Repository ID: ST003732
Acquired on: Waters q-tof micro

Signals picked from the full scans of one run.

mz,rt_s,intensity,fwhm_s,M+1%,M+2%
848.631,310,1.8e3,2,-,-
629.551,310,1.1e4,3,46,9
800.551,310,8.6e3,3,66,17
643.532,310,2.1e3,4,62,-
718.546,311,7.9e3,2,-,-
661.560,311,4.2e3,3,-,-
637.554,311,3.7e3,2,50,-
510.296,311,1.6e3,2,-,-
808.590,311,6.4e3,3,39,-
686.572,311,2.8e3,3,-,-
789.546,311,1.4e3,5,-,-
660.557,312,7.3e3,3,-,-
634.542,312,6.9e3,3,42,11
392.292,312,5.9e3,3,25,-
762.530,312,3.4e3,5,50,-
842.585,312,1.7e3,2,-,-
590.491,312,1.4e3,2,-,-
639.499,312,1.4e3,3,40,-
611.543,312,6.5e3,6,51,-
484.282,312,4.4e3,3,29,-
361.275,312,3.5e3,2,-,-
776.636,312,1.7e3,2,-,-
665.504,312,1.5e3,3,59,-
819.571,312,2.2e3,4,-,-
804.578,312,5.2e3,4,-,-
617.543,312,2.8e3,3,38,-
836.641,312,2.4e3,2,-,-
655.563,312,1.8e3,4,52,-
390.277,313,5.1e3,4,26,-
565.522,313,1.8e3,2,-,-
817.566,313,1.4e3,2,-,-
818.577,313,4.9e3,2,-,-
436.281,313,3.4e3,2,-,-
823.590,313,1.7e3,1,-,-
750.541,313,5.4e3,6,53,-
698.507,313,2.7e3,3,-,-
338.343,313,1.5e3,4,30,-
820.623,313,8.1e3,3,45,-
850.573,313,3.8e3,3,-,-
587.539,313,2.2e3,4,45,-
